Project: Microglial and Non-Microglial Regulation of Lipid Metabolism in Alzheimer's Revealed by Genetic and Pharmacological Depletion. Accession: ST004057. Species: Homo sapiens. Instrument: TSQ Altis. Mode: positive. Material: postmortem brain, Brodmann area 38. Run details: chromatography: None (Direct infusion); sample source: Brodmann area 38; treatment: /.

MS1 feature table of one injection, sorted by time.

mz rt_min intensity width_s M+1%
611.1 5.12 3.0e5 261 -
644.5 5.13 7.8e5 6 -
651.1 5.13 5.3e5 7 -
616.2 5.13 3.5e5 257 -
709.6 5.14 4.3e5 261 -
944.2 5.14 3.8e5 253 -
780.4 5.16 1.1e6 8 -
846.6 5.16 5.4e5 32 -
625.4 5.16 4.7e5 282 -
639.1 5.16 3.6e5 273 -
654.1 5.16 3.3e5 12 -
677.5 5.16 3.3e5 21 -
622.6 5.16 3.2e5 264 -
686.6 5.16 3.0e5 22 -
867.9 5.16 2.7e5 261 -
692.2 5.17 6.6e5 10 -
746.7 5.17 4.6e5 290 -
637.1 5.17 3.5e5 10 -
670.6 5.17 3.5e5 10 -
699.8 5.17 3.4e5 267 -
635.0 5.17 3.2e5 262 -
854.1 5.17 3.0e5 4 -
885.4 5.17 2.9e5 279 -
893.0 5.17 2.7e5 273 -
918.5 5.17 2.7e5 10 -
631.4 5.18 5.7e5 8 -
880.6 5.18 4.8e5 18 -
719.8 5.18 4.5e5 6 -
675.5 5.18 4.1e5 271 -
720.6 5.18 3.4e5 6 -
658.7 5.18 3.0e5 87 -
824.9 5.18 2.9e5 8 -
714.5 5.20 3.9e5 47 -
617.3 5.20 3.5e5 16 -
927.6 5.20 3.5e5 284 -
623.5 5.20 3.3e5 292 -
685.9 5.20 3.2e5 14 -
807.9 5.20 3.2e5 7 -
913.2 5.20 2.7e5 14 -
873.9 5.20 2.7e5 7 -
619.1 5.21 6.0e5 14 -
605.1 5.21 3.8e5 270 -
616.8 5.21 3.6e5 20 -
900.6 5.21 3.5e5 267 -
690.6 5.21 3.2e5 265 -
629.1 5.21 3.0e5 6 -
824.2 5.21 2.7e5 8 -
606.3 5.22 7.2e5 10 -
722.2 5.22 3.8e5 10 -
649.9 5.22 3.1e5 16 -
928.0 5.22 3.1e5 6 -
865.6 5.22 3.1e5 264 -
642.7 5.24 3.5e5 24 -
661.8 5.24 3.4e5 259 -
890.6 5.24 3.2e5 267 -
777.3 5.25 3.6e5 6 -
698.6 5.25 3.6e5 269 -
996.6 5.25 3.0e5 26 84
677.0 5.25 2.7e5 10 -
909.1 5.25 2.7e5 266 -
629.6 5.26 3.9e5 273 -
691.0 5.26 3.9e5 10 -
707.7 5.26 3.8e5 19 -
657.2 5.26 3.4e5 17 -
688.2 5.26 3.4e5 12 -
628.7 5.26 3.1e5 2 -
686.9 5.26 3.1e5 6 -
934.9 5.26 2.9e5 22 -
689.2 5.28 4.6e5 18 56
974.0 5.28 3.9e5 10 -
829.2 5.28 3.0e5 11 -
941.5 5.28 2.9e5 30 -
641.6 5.28 2.9e5 21 -
699.3 5.29 3.9e5 20 -
665.2 5.29 3.8e5 6 -
636.7 5.29 3.7e5 10 -
652.2 5.29 3.4e5 6 -
638.6 5.29 3.3e5 14 -
874.6 5.29 3.2e5 13 -
897.9 5.29 3.1e5 272 -
753.3 5.30 6.3e5 8 -
835.7 5.30 5.1e5 308 -
667.0 5.30 3.8e5 11 -
661.3 5.30 3.5e5 17 -
635.9 5.30 3.5e5 18 -
728.2 5.30 3.4e5 261 -
611.4 5.30 3.2e5 7 -
604.9 5.30 3.0e5 9 -
899.9 5.30 2.7e5 6 -
607.4 5.32 7.2e5 12 -
609.3 5.32 6.3e5 30 -
747.8 5.32 4.3e5 11 -
606.6 5.32 4.1e5 10 -
624.8 5.32 4.0e5 6 -
744.1 5.32 3.0e5 15 -
612.5 5.32 2.8e5 12 -
662.2 5.32 2.8e5 5 -
701.9 5.32 2.7e5 7 -
778.6 5.33 1.0e6 31 -
651.1 5.33 5.8e5 5 -
746.3 5.33 4.8e5 10 -
634.5 5.33 3.4e5 10 -
664.2 5.33 2.9e5 6 -
928.2 5.33 2.8e5 17 -
892.5 5.33 2.8e5 281 -
779.7 5.34 1.5e6 6 -
730.6 5.34 4.6e5 50 -
670.3 5.34 4.0e5 13 -
708.2 5.34 4.0e5 7 -
926.8 5.34 2.8e5 34 -
689.5 5.36 3.9e5 37 -
620.9 5.36 3.8e5 10 -
914.2 5.36 3.7e5 10 -
854.2 5.36 3.7e5 6 -
663.2 5.36 3.1e5 17 -
868.2 5.36 2.8e5 8 -
654.6 5.37 5.1e5 288 -
758.2 5.37 4.5e5 10 -
678.7 5.37 4.0e5 14 -
732.6 5.37 3.8e5 29 -
635.0 5.37 3.4e5 15 -
890.7 5.37 3.2e5 22 -
720.4 5.37 2.9e5 9 -
673.1 5.38 7.9e5 6 -
691.5 5.38 4.4e5 311 -
861.4 5.38 3.6e5 7 -
745.7 5.38 3.6e5 25 -
886.7 5.38 3.3e5 267 -
888.6 5.38 3.0e5 27 -
747.5 5.40 5.2e5 320 -
944.8 5.40 3.5e5 313 -
701.6 5.40 3.5e5 26 -
604.0 5.40 2.9e5 24 -
619.9 5.40 2.7e5 11 -
867.7 5.40 2.7e5 8 -
655.1 5.41 3.4e5 6 -
604.5 5.41 3.3e5 10 -
657.0 5.41 2.8e5 11 -
600.9 5.42 3.9e5 13 -
643.7 5.42 3.9e5 19 -
637.6 5.42 3.0e5 6 -
844.6 5.44 6.3e5 74 -
603.5 5.44 4.4e5 18 -
660.4 5.44 4.3e5 19 -
751.3 5.44 3.7e5 9 -
613.6 5.44 3.3e5 13 -
665.5 5.44 3.3e5 8 -
612.0 5.44 3.3e5 34 -
623.1 5.44 3.1e5 29 -
731.7 5.44 3.0e5 6 -
894.5 5.44 2.9e5 42 -
687.8 5.44 2.8e5 6 -
776.3 5.45 5.4e5 15 -
710.3 5.45 5.2e5 15 -
636.4 5.45 3.9e5 13 -
922.5 5.45 3.0e5 363 -
657.7 5.45 2.9e5 8 -
706.7 5.45 2.7e5 5 -
643.2 5.46 5.1e5 10 58
686.3 5.46 4.2e5 45 -
704.2 5.46 4.0e5 22 -
659.2 5.46 4.0e5 38 -
994.2 5.46 3.2e5 9 -
938.2 5.46 2.8e5 10 -
667.9 5.46 2.7e5 7 -
886.2 5.46 2.7e5 14 -
903.5 5.48 5.0e5 6 -
629.4 5.48 4.2e5 16 -
698.5 5.48 4.1e5 20 -
617.4 5.48 3.8e5 20 -
757.8 5.48 3.8e5 6 -
688.5 5.48 3.5e5 20 -
921.6 5.48 3.0e5 38 -
717.7 5.48 2.9e5 14 -
649.4 5.48 2.9e5 18 -
669.6 5.49 5.7e5 26 -
655.5 5.49 3.9e5 7 -
687.2 5.49 3.7e5 4 -
942.6 5.49 3.1e5 34 -
873.3 5.49 2.8e5 7 85
901.6 5.50 3.0e5 46 -
632.1 5.50 2.7e5 6 -
670.1 5.50 2.7e5 9 -
661.6 5.52 3.7e5 42 -
750.0 5.52 3.5e5 16 -
619.7 5.52 3.5e5 14 -
961.8 5.52 3.4e5 54 -
645.9 5.52 3.3e5 8 -
666.5 5.53 5.0e5 31 -
636.0 5.53 3.6e5 26 -
634.2 5.53 3.3e5 7 -
626.7 5.53 3.3e5 18 -
672.6 5.53 3.3e5 26 -
731.7 5.53 3.2e5 5 -
828.2 5.53 3.1e5 4 -
664.4 5.53 3.1e5 9 -
865.6 5.53 3.1e5 31 -
620.9 5.54 3.8e5 11 -
702.6 5.54 3.8e5 15 -
611.2 5.54 3.3e5 19 -
